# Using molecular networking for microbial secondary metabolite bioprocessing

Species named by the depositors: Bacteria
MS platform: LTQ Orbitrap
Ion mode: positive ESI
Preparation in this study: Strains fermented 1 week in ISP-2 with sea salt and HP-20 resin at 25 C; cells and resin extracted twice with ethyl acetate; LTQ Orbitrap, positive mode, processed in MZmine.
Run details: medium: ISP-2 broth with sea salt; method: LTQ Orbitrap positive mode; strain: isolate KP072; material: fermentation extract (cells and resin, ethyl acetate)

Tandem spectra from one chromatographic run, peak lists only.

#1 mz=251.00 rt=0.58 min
| m/z | rel. int. |
|---|---|
| 174.992 | 100 |
| 98.984 | 71 |
| 204.181 | 2 |
| 199.177 | 2 |

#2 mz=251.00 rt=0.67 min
| m/z | rel. int. |
|---|---|
| 174.992 | 100 |
| 98.984 | 77 |
| 193.002 | 4 |
| 204.178 | 3 |

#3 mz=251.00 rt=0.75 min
| m/z | rel. int. |
|---|---|
| 174.992 | 100 |
| 98.984 | 77 |
| 204.182 | 3 |
| 199.178 | 3 |
| 113.065 | 2 |
| 193.003 | 2 |

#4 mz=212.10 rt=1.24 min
| m/z | rel. int. |
|---|---|
| 169.098 | 100 |
| 141.103 | 92 |
| 183.114 | 67 |
| 183.060 | 57 |
| 183.150 | 52 |
| 193.099 | 28 |
| 194.092 | 23 |
| 194.119 | 19 |
| 193.160 | 14 |
| 155.119 | 12 |
| 165.165 | 12 |
| 193.124 | 11 |
| 152.072 | 10 |
| 170.102 | 10 |
| 85.040 | 10 |
| 175.149 | 9 |
| 139.099 | 9 |
| 113.108 | 8 |

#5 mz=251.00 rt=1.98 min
| m/z | rel. int. |
|---|---|
| 174.992 | 100 |
| 98.984 | 82 |
| 204.181 | 2 |
| 173.211 | 2 |

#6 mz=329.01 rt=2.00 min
| m/z | rel. int. |
|---|---|
| 252.997 | 100 |
| 251.000 | 52 |
| 174.992 | 32 |
| 176.989 | 17 |
| 98.984 | 14 |
| 273.818 | 8 |
| 252.003 | 7 |

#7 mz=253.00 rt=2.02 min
| m/z | rel. int. |
|---|---|
| 98.984 | 100 |
| 176.989 | 90 |
| 174.992 | 83 |
| 204.183 | 6 |
| 116.994 | 4 |
| 199.816 | 4 |
| 66.924 | 4 |
| 99.947 | 4 |
| 103.933 | 4 |
| 224.242 | 4 |
| 165.159 | 4 |
| 85.113 | 4 |
| 71.914 | 3 |
| 124.165 | 3 |
| 221.020 | 3 |
| 63.912 | 3 |

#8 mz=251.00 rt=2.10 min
| m/z | rel. int. |
|---|---|
| 174.992 | 100 |
| 98.984 | 69 |
| 204.183 | 3 |
| 199.174 | 2 |
| 193.003 | 2 |
| 95.084 | 2 |

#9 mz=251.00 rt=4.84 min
| m/z | rel. int. |
|---|---|
| 174.992 | 100 |
| 98.984 | 77 |
| 199.166 | 3 |
| 193.002 | 3 |
| 204.179 | 2 |
| 57.005 | 2 |
| 132.847 | 2 |

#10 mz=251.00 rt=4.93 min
| m/z | rel. int. |
|---|---|
| 174.992 | 100 |
| 98.984 | 73 |
| 193.003 | 4 |
| 199.174 | 4 |
| 204.179 | 3 |
| 216.019 | 2 |

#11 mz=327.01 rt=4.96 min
| m/z | rel. int. |
|---|---|
| 251.000 | 100 |
| 174.992 | 34 |
| 98.984 | 10 |
| 273.818 | 5 |

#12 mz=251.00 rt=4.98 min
| m/z | rel. int. |
|---|---|
| 174.992 | 100 |
| 98.984 | 72 |
| 116.995 | 3 |
| 193.002 | 2 |
| 204.178 | 2 |
| 199.181 | 2 |
| 246.795 | 2 |
| 148.143 | 2 |

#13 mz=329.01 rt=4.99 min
| m/z | rel. int. |
|---|---|
| 252.997 | 100 |
| 251.000 | 53 |
| 174.992 | 34 |
| 176.989 | 17 |
| 98.984 | 13 |
| 252.003 | 8 |
| 273.818 | 8 |

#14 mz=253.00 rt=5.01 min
| m/z | rel. int. |
|---|---|
| 98.984 | 100 |
| 176.989 | 77 |
| 174.992 | 74 |
| 175.996 | 6 |
| 204.179 | 5 |
| 199.172 | 5 |
| 172.849 | 4 |
| 76.990 | 4 |
| 130.944 | 3 |
| 133.145 | 3 |
| 201.188 | 3 |

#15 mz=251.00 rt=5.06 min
| m/z | rel. int. |
|---|---|
| 174.992 | 100 |
| 98.984 | 68 |
| 204.262 | 13 |
| 216.017 | 2 |
| 140.010 | 2 |

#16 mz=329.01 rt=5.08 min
| m/z | rel. int. |
|---|---|
| 252.997 | 100 |
| 251.000 | 52 |
| 174.992 | 33 |
| 176.989 | 15 |
| 98.984 | 14 |
| 252.003 | 7 |
| 204.262 | 6 |

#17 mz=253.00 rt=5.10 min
| m/z | rel. int. |
|---|---|
| 98.984 | 100 |
| 174.992 | 72 |
| 176.989 | 68 |
| 204.263 | 27 |
| 204.178 | 7 |
| 177.230 | 5 |
| 220.180 | 4 |
| 123.855 | 4 |
| 71.882 | 3 |
| 240.213 | 3 |
| 236.952 | 3 |
| 151.932 | 3 |
| 144.012 | 3 |
| 116.837 | 3 |
| 82.949 | 3 |
| 245.217 | 3 |
| 102.064 | 3 |
| 119.931 | 3 |

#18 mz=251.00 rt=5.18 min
| m/z | rel. int. |
|---|---|
| 174.992 | 100 |
| 98.984 | 81 |
| 204.261 | 14 |
| 204.177 | 3 |
| 92.124 | 2 |

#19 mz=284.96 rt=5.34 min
| m/z | rel. int. |
|---|---|
| 222.967 | 100 |
| 186.991 | 26 |
| 160.976 | 15 |
| 124.999 | 12 |
| 248.983 | 2 |
| 204.262 | 2 |

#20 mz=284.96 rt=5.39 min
| m/z | rel. int. |
|---|---|
| 222.968 | 100 |
| 186.991 | 25 |
| 160.976 | 15 |
| 124.999 | 13 |
| 273.817 | 2 |
| 248.983 | 2 |
| 98.984 | 2 |

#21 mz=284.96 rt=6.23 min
| m/z | rel. int. |
|---|---|
| 222.970 | 100 |
| 186.993 | 25 |
| 160.978 | 14 |
| 125.001 | 13 |
| 267.115 | 9 |
| 273.820 | 3 |
| 248.986 | 2 |
| 204.263 | 2 |

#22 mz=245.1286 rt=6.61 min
| m/z | rel. int. |
|---|---|
| 217.133 | 100 |
| 120.081 | 37 |
| 216.121 | 32 |
| 218.137 | 9 |
| 204.261 | 9 |
| 200.106 | 5 |
| 215.118 | 4 |
| 70.065 | 3 |
| 172.112 | 3 |
| 204.176 | 2 |
| 131.049 | 2 |
| 228.103 | 2 |

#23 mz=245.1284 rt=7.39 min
| m/z | rel. int. |
|---|---|
| 217.133 | 100 |
| 120.081 | 69 |
| 200.107 | 5 |
| 70.065 | 4 |
| 131.049 | 4 |
| 228.102 | 2 |
| 245.128 | 2 |

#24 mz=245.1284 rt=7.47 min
| m/z | rel. int. |
|---|---|
| 217.133 | 100 |
| 120.081 | 70 |
| 200.107 | 5 |
| 70.065 | 5 |
| 131.049 | 4 |
| 228.102 | 2 |

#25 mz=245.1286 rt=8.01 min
| m/z | rel. int. |
|---|---|
| 217.133 | 100 |
| 120.081 | 67 |
| 204.258 | 17 |
| 218.136 | 10 |
| 204.174 | 4 |
| 200.106 | 4 |
| 189.112 | 4 |
| 204.245 | 3 |
| 70.065 | 2 |
| 199.180 | 2 |
| 76.894 | 2 |

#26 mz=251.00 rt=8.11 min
| m/z | rel. int. |
|---|---|
| 174.992 | 100 |
| 98.984 | 69 |
| 204.261 | 15 |
| 199.178 | 3 |
| 204.177 | 3 |
| 193.003 | 3 |
| 180.892 | 2 |
| 116.995 | 2 |
| 220.774 | 2 |

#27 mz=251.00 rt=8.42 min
| m/z | rel. int. |
|---|---|
| 174.992 | 100 |
| 98.984 | 76 |
| 204.260 | 16 |
| 204.175 | 4 |
| 199.174 | 3 |
| 150.807 | 2 |
| 196.003 | 2 |
| 61.054 | 2 |
| 144.964 | 2 |

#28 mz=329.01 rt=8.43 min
| m/z | rel. int. |
|---|---|
| 252.997 | 100 |
| 251.000 | 54 |
| 174.992 | 35 |
| 176.989 | 17 |
| 98.984 | 14 |
| 273.818 | 10 |
| 252.003 | 9 |
| 204.257 | 7 |

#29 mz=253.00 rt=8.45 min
| m/z | rel. int. |
|---|---|
| 98.984 | 100 |
| 174.992 | 69 |
| 176.989 | 69 |
| 204.259 | 32 |
| 204.174 | 8 |
| 199.180 | 7 |
| 148.183 | 5 |
| 190.834 | 4 |
| 173.855 | 4 |
| 95.108 | 4 |
| 70.036 | 4 |
| 168.897 | 4 |
| 60.071 | 3 |

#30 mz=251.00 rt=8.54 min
| m/z | rel. int. |
|---|---|
| 174.992 | 100 |
| 98.984 | 71 |
| 204.260 | 14 |
| 199.167 | 3 |
| 204.176 | 3 |
| 248.917 | 2 |
| 99.085 | 2 |
